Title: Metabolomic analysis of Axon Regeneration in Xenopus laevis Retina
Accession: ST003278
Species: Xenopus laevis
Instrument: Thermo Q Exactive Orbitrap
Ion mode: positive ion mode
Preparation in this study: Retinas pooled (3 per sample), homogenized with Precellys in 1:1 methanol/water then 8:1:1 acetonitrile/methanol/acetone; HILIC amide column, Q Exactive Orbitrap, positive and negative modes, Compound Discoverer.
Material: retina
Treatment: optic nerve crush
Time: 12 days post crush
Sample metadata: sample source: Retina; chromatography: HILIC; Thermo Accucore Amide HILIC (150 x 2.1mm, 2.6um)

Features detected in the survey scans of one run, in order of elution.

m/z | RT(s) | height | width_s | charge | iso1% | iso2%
329.193 | 892 | 7.9e4 | 4 | - | - | -
196.144 | 892 | 7.6e4 | 5 | - | - | -
280.300 | 892 | 7.6e4 | 6 | - | - | -
351.170 | 892 | 7.4e4 | 5 | - | - | -
128.143 | 892 | 7.4e4 | 4 | - | - | -
376.165 | 892 | 7.2e4 | 6 | - | - | -
509.287 | 892 | 7.2e4 | 4 | - | - | -
183.149 | 892 | 7.1e4 | 5 | - | - | -
197.165 | 892 | 7.1e4 | 4 | - | - | -
356.316 | 892 | 7.1e4 | 4 | - | - | -
181.170 | 892 | 7.1e4 | 4 | - | - | -
101.108 | 892 | 7.1e4 | 6 | - | - | -
97.076 | 899 | 1.0e6 | 4 | 1 | 5 | -
256.299 | 899 | 9.6e5 | 4 | 1 | 15 | -
331.208 | 899 | 8.4e5 | 4 | 1 | 21 | -
155.144 | 899 | 7.1e5 | 4 | - | - | -
389.177 | 899 | 7.1e5 | 4 | 1 | 25 | -
118.123 | 899 | 6.8e5 | 4 | 1 | 9 | -
620.436 | 899 | 6.6e5 | 4 | 1 | 36 | 8
360.362 | 899 | 6.1e5 | 4 | 1 | 28 | -
139.123 | 899 | 6.0e5 | 4 | - | - | -
391.193 | 899 | 6.0e5 | 4 | 1 | 27 | -
217.104 | 899 | 5.8e5 | 4 | - | - | -
296.243 | 899 | 5.5e5 | 4 | - | - | -
300.326 | 899 | 5.5e5 | 4 | 1 | 16 | -
87.092 | 899 | 5.5e5 | 4 | - | - | -
95.061 | 899 | 5.4e5 | 4 | - | - | -
308.242 | 899 | 5.4e5 | 4 | 1 | 16 | -
167.154 | 899 | 5.3e5 | 4 | 1 | 11 | 28
371.092 | 899 | 5.3e5 | 4 | 1 | 23 | -
160.133 | 899 | 5.2e5 | 3 | - | - | -
103.095 | 899 | 4.9e5 | 4 | - | - | -
116.107 | 899 | 4.7e5 | 4 | - | - | -
305.156 | 899 | 4.6e5 | 4 | 1 | 15 | -
141.138 | 899 | 4.6e5 | 4 | - | - | -
664.462 | 899 | 4.4e5 | 4 | 1 | 42 | 8
387.086 | 899 | 4.0e5 | 4 | 1 | 22 | -
300.201 | 899 | 4.0e5 | 4 | - | - | -
100.112 | 899 | 3.9e5 | 4 | - | - | -
313.198 | 899 | 3.8e5 | 4 | 1 | 20 | -
336.274 | 899 | 3.7e5 | 4 | 1 | 19 | -
127.123 | 899 | 3.6e5 | 4 | - | - | -
193.133 | 899 | 3.5e5 | 4 | - | - | -
342.336 | 899 | 3.5e5 | 4 | - | - | -
488.357 | 899 | 3.5e5 | 4 | - | - | -
278.067 | 899 | 3.4e5 | 5 | 2 | 42 | -
119.118 | 899 | 3.4e5 | 4 | - | - | -
409.183 | 899 | 3.3e5 | 4 | - | - | -
150.128 | 899 | 3.3e5 | 4 | - | - | -
261.130 | 899 | 3.3e5 | 4 | - | - | -
349.183 | 899 | 3.2e5 | 4 | - | - | -
597.339 | 899 | 3.2e5 | 4 | - | - | -
153.138 | 899 | 3.1e5 | 4 | 1 | 12 | -
114.128 | 899 | 3.1e5 | 4 | - | - | -
641.365 | 899 | 3.0e5 | 4 | 1 | 35 | -
553.313 | 899 | 3.0e5 | 5 | - | - | -
296.294 | 899 | 2.8e5 | 4 | - | - | -
251.185 | 899 | 2.8e5 | 4 | - | - | -
354.284 | 899 | 2.8e5 | 4 | - | - | -
337.146 | 899 | 2.8e5 | 4 | - | - | -
557.178 | 899 | 2.7e5 | 4 | 1 | 48 | -
268.211 | 899 | 2.7e5 | 4 | 1 | 13 | -
685.391 | 899 | 2.7e5 | 4 | 1 | 30 | -
346.310 | 899 | 2.6e5 | 4 | 1 | 17 | -
350.166 | 899 | 2.6e5 | 4 | - | - | -
375.161 | 899 | 2.6e5 | 4 | - | - | -
495.090 | 899 | 2.5e5 | 4 | 1 | 29 | -
328.232 | 899 | 2.4e5 | 4 | - | - | -
602.236 | 899 | 2.4e5 | 4 | 1 | 40 | -
577.413 | 899 | 2.3e5 | 4 | 1 | 28 | -
365.157 | 899 | 2.2e5 | 5 | - | - | -
155.154 | 899 | 2.2e5 | 4 | - | - | -
752.514 | 899 | 2.2e5 | 4 | - | - | -
212.149 | 899 | 2.1e5 | 4 | - | - | -
493.312 | 899 | 2.1e5 | 4 | - | - | -
81.045 | 899 | 2.0e5 | 4 | - | - | -
101.108 | 899 | 2.0e5 | 4 | - | - | -
321.130 | 899 | 2.0e5 | 4 | - | - | -
533.387 | 899 | 1.9e5 | 4 | - | - | -
453.209 | 899 | 1.9e5 | 4 | - | - | -
405.053 | 899 | 1.8e5 | 4 | - | - | -
729.418 | 899 | 1.8e5 | 5 | - | - | -
537.339 | 899 | 1.8e5 | 4 | 1 | 23 | -
403.193 | 899 | 1.8e5 | 4 | 1 | 40 | -
226.951 | 899 | 1.8e5 | 5 | - | - | -
318.279 | 899 | 1.8e5 | 5 | - | - | -
193.181 | 899 | 1.8e5 | 6 | - | - | -
123.079 | 899 | 1.8e5 | 4 | - | - | -
479.095 | 899 | 1.8e5 | 4 | - | - | -
372.258 | 899 | 1.7e5 | 5 | - | - | -
188.164 | 899 | 1.7e5 | 4 | - | - | -
312.289 | 899 | 1.7e5 | 4 | - | - | -
497.235 | 899 | 1.7e5 | 5 | - | - | -
141.102 | 899 | 1.7e5 | 4 | - | - | -
183.162 | 899 | 1.7e5 | 5 | - | - | -
581.365 | 899 | 1.7e5 | 4 | 1 | 39 | -
174.149 | 899 | 1.6e5 | 5 | - | - | -
330.315 | 899 | 1.5e5 | 4 | - | - | -
511.085 | 899 | 1.5e5 | 5 | 1 | 30 | -
136.112 | 899 | 1.5e5 | 5 | - | - | -
318.292 | 899 | 1.5e5 | 5 | - | - | -
129.139 | 899 | 1.5e5 | 5 | - | - | -
205.191 | 899 | 1.5e5 | 4 | - | - | -
158.154 | 899 | 1.5e5 | 5 | - | - | -
215.125 | 899 | 1.4e5 | 4 | - | - | -
271.151 | 899 | 1.4e5 | 5 | - | - | -
625.391 | 899 | 1.4e5 | 4 | - | - | -
630.268 | 899 | 1.4e5 | 5 | 1 | 36 | -
348.325 | 899 | 1.4e5 | 5 | - | - | -
114.105 | 899 | 1.4e5 | 4 | - | - | -
773.443 | 899 | 1.4e5 | 5 | - | - | -
634.451 | 899 | 1.4e5 | 4 | 1 | 26 | -
322.135 | 899 | 1.3e5 | 4 | - | - | -
368.352 | 899 | 1.3e5 | 5 | - | - | -
118.086 | 899 | 1.3e5 | 4 | - | - | -
270.279 | 899 | 1.3e5 | 4 | - | - | -
255.156 | 899 | 1.3e5 | 6 | - | - | -
796.540 | 899 | 1.3e5 | 4 | 1 | 40 | -
408.244 | 899 | 1.2e5 | 4 | - | - | -
669.417 | 899 | 1.2e5 | 4 | - | - | -
416.285 | 899 | 1.2e5 | 4 | - | - | -
122.096 | 899 | 1.2e5 | 5 | - | - | -
293.045 | 899 | 1.2e5 | 5 | - | - | -
380.213 | 899 | 1.2e5 | 4 | - | - | -
356.315 | 899 | 1.1e5 | 7 | - | - | -
417.208 | 899 | 1.1e5 | 4 | - | - | -
472.362 | 899 | 1.1e5 | 4 | - | - | -
389.250 | 899 | 1.1e5 | 4 | - | - | -
75.094 | 899 | 1.1e5 | 4 | - | - | -
509.287 | 899 | 1.1e5 | 5 | - | - | -
144.138 | 899 | 1.1e5 | 5 | - | - | -
340.320 | 899 | 1.1e5 | 7 | - | - | -
378.198 | 899 | 1.1e5 | 5 | - | - | -
302.284 | 899 | 1.1e5 | 5 | - | - | -
314.305 | 899 | 1.1e5 | 6 | - | - | -
516.388 | 899 | 1.0e5 | 4 | - | - | -
233.078 | 899 | 1.0e5 | 5 | - | - | -
329.193 | 899 | 1.0e5 | 5 | - | - | -
280.299 | 899 | 1.0e5 | 6 | - | - | -
108.081 | 899 | 1.0e5 | 5 | - | - | -
172.169 | 899 | 1.0e5 | 5 | - | - | -
371.240 | 899 | 1.0e5 | 5 | - | - | -
195.122 | 899 | 1.0e5 | 4 | - | - | -
560.415 | 899 | 9.8e4 | 4 | - | - | -
564.358 | 899 | 9.7e4 | 4 | - | - | -
158.117 | 899 | 9.5e4 | 5 | - | - | -
425.287 | 899 | 9.0e4 | 5 | - | - | -
291.216 | 899 | 8.9e4 | 5 | - | - | -
713.443 | 899 | 8.8e4 | 4 | - | - | -
120.081 | 899 | 8.8e4 | 5 | - | - | -
90.092 | 899 | 8.7e4 | 4 | - | - | -
368.424 | 899 | 8.5e4 | 5 | - | - | -
441.176 | 899 | 8.4e4 | 4 | - | - | -
103.131 | 899 | 8.3e4 | 4 | - | - | -
181.170 | 899 | 8.1e4 | 4 | - | - | -
281.079 | 899 | 8.1e4 | 5 | - | - | -
254.196 | 899 | 8.0e4 | 5 | - | - | -
289.141 | 899 | 8.0e4 | 5 | - | - | -
174.185 | 899 | 7.9e4 | 5 | - | - | -
449.286 | 899 | 7.8e4 | 4 | - | - | -
345.230 | 899 | 7.7e4 | 5 | - | - | -
197.165 | 899 | 7.7e4 | 5 | - | - | -
541.261 | 899 | 7.4e4 | 5 | - | - | -
374.341 | 899 | 7.3e4 | 5 | - | - | -
